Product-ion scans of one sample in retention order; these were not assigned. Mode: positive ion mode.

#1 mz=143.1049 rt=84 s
TOP [50-100%]:
143.104
HIGH [15-50%]:
125.094
MID [4-15%]:
83.047, 85.060, 97.097, 126.082, 132.962
LOW [0-4%]:
83.076, 84.955, 97.965, 107.083, 113.941, 117.979, 121.064, 123.950, 125.019, 137.003, 140.037, 141.028

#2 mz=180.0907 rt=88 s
TOP [50-100%]:
171.085, 180.090
HIGH [15-50%]:
172.091
MID [4-15%]:
85.068, 122.070, 125.090, 143.103, 144.062, 152.949, 161.065, 162.059, 162.081, 163.041, 164.068, 168.009
LOW [0-4%]:
121.070, 173.067, 174.930

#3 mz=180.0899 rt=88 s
TOP [50-100%]:
171.085, 180.089
HIGH [15-50%]:
143.104, 162.079
MID [4-15%]:
79.048, 95.003, 98.099, 112.075, 117.939, 118.042, 125.102, 144.056, 162.942, 168.090, 171.053
LOW [0-4%]:
157.972

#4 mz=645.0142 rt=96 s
TOP [50-100%]:
337.098, 645.013
HIGH [15-50%]:
149.054, 170.075, 184.099, 198.089, 311.040, 315.123, 325.269, 361.118, 374.941, 379.122, 387.026, 389.976, 419.068, 454.038, 468.072, 472.155, 480.061, 484.851, 488.909, 500.174, 503.151, 504.100, 521.023, 588.810, 623.133, 629.068

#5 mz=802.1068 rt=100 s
TOP [50-100%]:
181.083
HIGH [15-50%]:
182.087, 183.095, 643.995
MID [4-15%]:
184.103, 305.931, 312.901, 372.962, 378.981, 442.856, 444.995, 496.016, 498.905, 531.887, 540.195, 556.004, 557.161, 622.031, 645.025, 647.196, 657.772, 676.071, 682.947, 684.444, 695.909, 705.981, 712.923, 733.754

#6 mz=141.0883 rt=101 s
TOP [50-100%]:
97.061, 141.090
MID [4-15%]:
81.065, 88.926, 109.038, 113.944, 113.960, 118.937, 122.020, 122.045, 123.077

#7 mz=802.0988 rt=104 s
TOP [50-100%]:
181.084
HIGH [15-50%]:
183.092, 644.004
MID [4-15%]:
143.104, 162.029, 163.073, 182.085, 183.124, 184.100, 185.049, 203.048, 363.072, 406.055, 413.150, 436.020, 468.230, 492.799, 560.384, 572.968, 618.796, 619.104, 624.997, 632.448, 635.188, 645.010, 646.866, 648.799, 680.865

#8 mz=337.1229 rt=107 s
TOP [50-100%]:
181.082
MID [4-15%]:
182.083, 223.063

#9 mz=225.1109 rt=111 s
TOP [50-100%]:
225.108
MID [4-15%]:
85.096, 128.986, 142.996, 154.939, 166.079, 167.033, 179.120, 191.066, 194.097, 202.988, 206.072, 207.096

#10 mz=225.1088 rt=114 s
TOP [50-100%]:
225.109
MID [4-15%]:
86.055, 97.987, 100.110, 105.033, 125.058, 126.054, 131.083, 145.093, 149.094, 151.024, 156.970, 159.966, 160.980, 162.052, 163.071, 175.054, 179.069, 180.030, 181.085, 185.985, 200.965, 201.001, 203.088, 208.021, 208.968, 213.074, 213.985

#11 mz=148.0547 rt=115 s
TOP [50-100%]:
105.029
HIGH [15-50%]:
81.068, 115.020, 116.002, 118.939, 122.097, 124.020, 129.015, 130.008, 131.043, 132.043, 134.035, 143.038

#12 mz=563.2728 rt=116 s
TOP [50-100%]:
249.157
HIGH [15-50%]:
250.161, 337.107
LOW [0-4%]:
215.009, 251.165, 365.148

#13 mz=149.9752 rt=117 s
TOP [50-100%]:
149.973
MID [4-15%]:
105.030, 106.034, 131.096, 133.058

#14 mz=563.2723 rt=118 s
TOP [50-100%]:
249.158
HIGH [15-50%]:
250.158
MID [4-15%]:
337.105
LOW [0-4%]:
365.146

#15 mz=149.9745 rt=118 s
TOP [50-100%]:
149.976
HIGH [15-50%]:
105.030
MID [4-15%]:
109.062, 127.030, 138.058
LOW [0-4%]:
106.033, 115.006, 123.065, 136.930

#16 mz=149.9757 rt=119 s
TOP [50-100%]:
149.975
HIGH [15-50%]:
105.032
MID [4-15%]:
89.066, 116.000, 119.015, 123.014, 131.999, 133.065, 140.028, 143.955
LOW [0-4%]:
95.042

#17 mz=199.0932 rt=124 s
TOP [50-100%]:
199.095
MID [4-15%]:
125.091, 149.059, 155.065, 157.049, 167.071, 181.088, 182.149, 183.104
LOW [0-4%]:
85.064, 89.935, 125.055, 135.076, 139.044, 157.999, 158.954, 165.051, 165.087, 193.000

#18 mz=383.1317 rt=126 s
TOP [50-100%]:
383.131
MID [4-15%]:
127.072, 135.041, 139.042, 159.090, 166.079, 167.071, 169.095, 171.099, 183.098, 185.039, 207.079, 216.927, 220.071, 223.095, 228.095, 231.029, 252.144, 275.084, 287.111, 305.023, 320.012, 325.097, 355.093, 364.164, 381.127, 381.179, 381.221

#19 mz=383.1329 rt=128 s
TOP [50-100%]:
383.135
HIGH [15-50%]:
223.093
MID [4-15%]:
85.062, 97.022, 117.071, 147.040, 158.114, 183.027, 183.094, 184.082, 193.056, 215.019, 220.100, 221.075, 225.105, 231.071, 256.093, 261.058, 284.083, 336.097, 340.158, 352.841, 365.079, 365.146, 367.150, 381.108, 381.148, 381.311

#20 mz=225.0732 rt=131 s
TOP [50-100%]:
225.074
HIGH [15-50%]:
127.110, 223.092
MID [4-15%]:
81.025, 121.100, 123.040, 124.033, 137.083, 142.039, 144.063, 147.031, 149.092, 150.062, 151.109, 155.121, 159.971, 160.051, 161.017, 161.123, 161.965, 166.951, 171.103, 178.055, 183.061, 184.962, 194.813, 206.081, 207.142

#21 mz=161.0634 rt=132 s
TOP [50-100%]:
161.063
MID [4-15%]:
126.042, 139.051, 148.054
LOW [0-4%]:
102.943, 105.025, 111.036, 113.067, 115.074, 119.005, 123.967, 130.025, 135.048, 137.053, 137.103, 139.031, 143.070, 159.055

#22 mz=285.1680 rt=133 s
TOP [50-100%]:
285.168
HIGH [15-50%]:
283.147
MID [4-15%]:
89.054, 90.063, 91.049, 124.110, 133.082, 154.122, 163.073, 174.979, 188.056, 193.043, 200.110, 203.096, 209.115, 234.153, 239.145, 253.164, 254.091, 255.054, 263.061, 267.155, 269.075, 280.078
LOW [0-4%]:
155.056, 189.056, 190.029, 196.060

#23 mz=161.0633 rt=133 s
TOP [50-100%]:
161.064
HIGH [15-50%]:
139.052
MID [4-15%]:
91.055, 105.041, 110.044, 118.994, 128.038, 129.033, 143.067, 147.045
LOW [0-4%]:
115.996, 126.039, 132.017, 138.044, 152.076, 157.018

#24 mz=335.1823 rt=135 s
TOP [50-100%]:
174.038, 246.096, 335.181
HIGH [15-50%]:
150.061, 156.029, 200.087, 218.102, 303.142, 317.171
MID [4-15%]:
90.088, 137.056, 138.016, 149.058, 169.073, 175.059, 182.082, 210.060, 222.126, 228.086, 243.101, 247.101, 253.071, 255.172, 263.134, 290.190, 299.164, 318.147, 333.133

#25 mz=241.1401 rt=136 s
TOP [50-100%]:
196.111
HIGH [15-50%]:
241.141
MID [4-15%]:
167.072, 197.110
LOW [0-4%]:
181.051

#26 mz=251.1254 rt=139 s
TOP [50-100%]:
251.126
HIGH [15-50%]:
178.086
MID [4-15%]:
161.057
LOW [0-4%]:
162.051, 163.060, 179.088

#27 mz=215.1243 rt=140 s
TOP [50-100%]:
215.125
MID [4-15%]:
97.098, 129.048, 139.078, 155.105, 157.022, 168.105, 170.071, 170.116, 173.052, 181.047, 181.076, 186.094, 199.098, 204.054, 211.084
LOW [0-4%]:
99.072, 104.998, 143.034, 150.117, 151.056, 151.077, 159.065, 173.117, 197.045, 198.081, 198.145, 199.062

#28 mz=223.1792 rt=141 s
TOP [50-100%]:
223.179
HIGH [15-50%]:
207.135
MID [4-15%]:
109.099, 119.047, 123.079, 124.038, 137.098, 138.059, 141.089, 151.073, 151.121, 152.116, 162.063, 162.127, 173.035, 173.084, 176.055, 179.149, 183.029, 187.111, 202.041, 205.088, 205.128, 206.078, 213.052, 213.109, 214.016, 214.076

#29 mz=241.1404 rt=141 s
TOP [50-100%]:
196.112, 241.140
MID [4-15%]:
139.032, 165.085, 167.074, 176.080, 197.114, 205.117, 223.133
LOW [0-4%]:
119.088, 123.045, 130.080, 135.113, 138.901, 139.077, 145.098, 161.058, 163.081, 170.130, 171.055, 195.099, 207.099, 208.038, 212.066, 218.064, 223.077, 223.103, 225.155

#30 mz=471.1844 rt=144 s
TOP [50-100%]:
471.183
HIGH [15-50%]:
283.115, 283.150
MID [4-15%]:
209.079, 234.087, 243.086, 245.075, 265.146, 281.139, 282.138, 341.124, 469.149
LOW [0-4%]:
140.047, 141.089, 177.077, 181.050, 200.994, 223.059, 271.039, 277.100, 284.162, 301.121, 310.090, 388.682, 468.095, 468.197, 468.234, 469.207

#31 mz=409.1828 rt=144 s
TOP [50-100%]:
407.189, 409.188
MID [4-15%]:
136.058, 200.069, 209.080, 221.075, 223.090, 225.101, 260.170, 278.162, 283.137, 287.103, 307.084, 349.189, 391.198
LOW [0-4%]:
138.024, 173.053, 181.034, 197.091, 203.056, 211.133, 224.083, 235.097, 241.142, 268.085, 319.107, 326.139, 364.191

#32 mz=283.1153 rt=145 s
TOP [50-100%]:
283.114
HIGH [15-50%]:
259.025, 265.142, 281.138
MID [4-15%]:
87.039, 139.047, 143.066, 167.103, 179.109, 180.110, 185.061, 187.095, 190.080, 195.107, 199.109, 207.136, 218.035, 224.165, 229.142, 230.083, 238.165, 243.096, 259.057, 262.054, 266.160, 268.088, 271.093, 277.037

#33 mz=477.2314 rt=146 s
TOP [50-100%]:
477.232
MID [4-15%]:
209.079
LOW [0-4%]:
89.057, 107.080, 120.089, 157.017, 175.038, 181.046, 189.140, 201.090, 207.083, 211.089, 216.112, 225.074, 271.032, 288.077, 293.015, 293.113, 297.148, 320.100, 337.103, 341.096, 347.714, 369.105, 416.989, 420.149, 421.656, 475.132

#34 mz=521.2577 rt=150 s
TOP [50-100%]:
521.257
MID [4-15%]:
267.155, 271.116, 281.144, 337.101
LOW [0-4%]:
132.068, 149.059, 176.092, 184.022, 224.100, 235.090, 249.117, 253.061, 262.080, 263.084, 263.131, 267.085, 279.085, 279.128, 284.154, 291.130, 292.129, 297.169, 321.127, 393.159, 431.139, 459.288, 518.697

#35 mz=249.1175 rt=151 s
TOP [50-100%]:
249.117
MID [4-15%]:
205.092, 227.103, 231.126, 233.068
LOW [0-4%]:
89.053, 111.079, 121.096, 125.023, 129.090, 131.055, 148.056, 161.072, 167.113, 168.051, 175.096, 176.101, 183.070, 184.947, 189.089, 193.081, 201.036, 207.047, 219.140, 227.071, 228.072, 231.101, 232.079

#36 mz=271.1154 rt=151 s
TOP [50-100%]:
271.117
HIGH [15-50%]:
156.008
MID [4-15%]:
95.081, 135.078, 151.041, 152.061, 154.122, 167.102, 172.989, 173.113, 176.102, 183.099, 193.129, 194.125, 195.102, 206.126, 209.117, 210.106, 210.138, 211.996, 213.083, 217.157, 219.098, 235.107, 242.091, 245.103, 246.141, 252.156

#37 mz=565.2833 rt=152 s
TOP [50-100%]:
565.283
HIGH [15-50%]:
563.138
MID [4-15%]:
337.103, 563.210
LOW [0-4%]:
167.024, 181.048, 205.082, 219.062, 227.087, 249.067, 251.123, 253.142, 307.099, 321.128, 323.148, 338.106, 339.076, 339.171, 353.140, 364.092, 365.082, 373.160, 387.139, 388.132, 391.173, 403.148, 417.160, 545.306

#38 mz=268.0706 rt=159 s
TOP [50-100%]:
249.112
MID [4-15%]:
157.050, 187.074, 217.036, 231.052, 250.115, 254.056, 268.071
LOW [0-4%]:
159.079, 189.092, 219.101, 233.051, 237.111, 247.064

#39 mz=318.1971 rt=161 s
TOP [50-100%]:
89.056, 133.083
HIGH [15-50%]:
102.065, 124.080, 149.058, 150.062, 155.097, 177.111, 267.087, 297.099
MID [4-15%]:
80.051, 91.064, 111.068, 124.107, 131.069, 167.072, 168.108, 178.120, 181.052, 193.086, 193.130, 195.044, 199.123, 231.073, 240.081, 270.210, 273.087, 316.116

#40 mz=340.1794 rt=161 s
TOP [50-100%]:
340.179
HIGH [15-50%]:
338.109
MID [4-15%]:
181.049, 338.170
LOW [0-4%]:
120.078, 122.057, 124.039, 127.072, 137.094, 144.078, 155.068, 163.073, 163.110, 166.091, 174.050, 193.096, 225.113, 249.089, 257.160, 261.091, 274.094, 275.085, 286.143, 312.114, 322.152, 323.158, 337.676, 338.211

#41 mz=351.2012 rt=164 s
TOP [50-100%]:
89.056, 133.084, 188.102, 310.088
HIGH [15-50%]:
144.071, 166.087, 177.109, 210.116, 221.137, 277.155, 349.158, 349.211
MID [4-15%]:
79.052, 156.104, 161.058, 169.057, 171.124, 184.091, 190.054, 194.108, 196.098, 197.087, 204.073, 236.052, 240.111, 294.195, 313.077, 332.207

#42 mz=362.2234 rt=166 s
TOP [50-100%]:
89.055, 133.083, 177.111
HIGH [15-50%]:
80.050, 102.065, 124.079, 146.091, 155.097
MID [4-15%]:
87.039, 90.062, 111.073, 131.068, 135.097, 163.074, 164.103, 168.104, 199.123, 221.139, 243.145, 264.155, 283.173, 345.125, 360.192
LOW [0-4%]:
176.097, 300.122, 318.196, 323.155, 328.151

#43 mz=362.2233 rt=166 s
TOP [50-100%]:
89.056, 133.083
HIGH [15-50%]:
80.051, 124.081, 146.090, 155.099, 163.070, 177.112, 221.138
MID [4-15%]:
87.040, 102.064, 107.079, 109.062, 111.066, 134.085, 142.095, 151.093, 168.108, 169.119, 177.136, 189.093, 195.070, 199.123, 220.131, 283.172, 283.843, 343.123, 360.213

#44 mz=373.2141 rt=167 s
TOP [50-100%]:
211.169
HIGH [15-50%]:
133.081, 135.114, 188.102, 193.159, 212.172
MID [4-15%]:
89.056, 109.100, 127.109, 133.099, 136.118, 137.093, 144.076, 149.059, 166.089, 175.146, 177.114, 232.132
LOW [0-4%]:
121.089, 177.004, 210.113, 221.149, 255.084, 274.169

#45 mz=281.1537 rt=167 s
TOP [50-100%]:
107.046, 133.062, 187.111, 281.156
HIGH [15-50%]:
147.079, 188.116, 268.097
MID [4-15%]:
108.049, 121.062, 134.063, 148.086, 158.997, 161.094, 173.092, 177.006, 184.131, 185.049, 259.093, 263.096, 269.097
LOW [0-4%]:
122.065, 135.083, 146.072, 185.089, 207.031, 263.132

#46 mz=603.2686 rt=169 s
TOP [50-100%]:
415.165
HIGH [15-50%]:
416.166
MID [4-15%]:
227.059, 245.069, 263.080
LOW [0-4%]:
433.175

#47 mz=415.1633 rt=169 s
TOP [50-100%]:
89.056, 133.085, 263.078, 415.164
HIGH [15-50%]:
144.075, 155.098, 166.088, 177.110, 188.102, 210.115, 221.140, 227.057, 245.069, 413.215
MID [4-15%]:
102.065, 105.031, 124.078, 134.092, 175.094, 199.129, 219.126, 229.083, 232.126, 243.151, 264.083, 307.176, 387.150, 406.749

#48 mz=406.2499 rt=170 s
TOP [50-100%]:
89.055, 133.083, 177.110
HIGH [15-50%]:
80.050, 124.078, 155.097, 221.140
MID [4-15%]:
102.064, 107.064, 134.085, 146.091, 164.103, 168.098, 190.118, 199.123, 209.117, 243.151, 258.085, 267.091, 404.197
LOW [0-4%]:
125.091, 131.069, 167.068, 179.127, 219.120, 265.160, 268.096, 309.196

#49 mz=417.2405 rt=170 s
TOP [50-100%]:
89.055, 133.083, 144.073, 166.089, 177.111
HIGH [15-50%]:
134.086, 188.104, 199.126, 210.117, 221.140, 232.129, 245.068, 263.078, 415.157
MID [4-15%]:
102.063, 107.066, 124.082, 135.093, 155.099, 164.102, 167.081, 178.111, 254.137, 259.091, 265.168, 281.092, 369.134, 373.205

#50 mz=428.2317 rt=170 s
TOP [50-100%]:
428.230
MID [4-15%]:
89.056, 133.082, 425.725, 426.219
LOW [0-4%]:
87.039, 102.066, 144.075, 166.091, 177.085, 177.115, 181.083, 185.142, 188.101, 199.125, 209.115, 210.120, 221.136, 232.072, 249.106, 261.042, 277.091, 288.150, 299.110, 352.651, 357.131, 417.250, 425.219

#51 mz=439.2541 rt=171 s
TOP [50-100%]:
89.056, 133.084, 144.076, 166.088, 177.110, 188.102
HIGH [15-50%]:
210.118, 437.246, 439.251
MID [4-15%]:
87.041, 90.059, 102.064, 122.058, 124.078, 134.088, 155.100, 175.096, 189.104, 199.126, 221.138, 232.133, 243.149, 251.110, 254.142, 276.154, 283.176, 347.170, 428.269

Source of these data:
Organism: Homo sapiens
MS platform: maXis
Run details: material: skin; clinical group: healthy
Dataset: DrugMetabolism
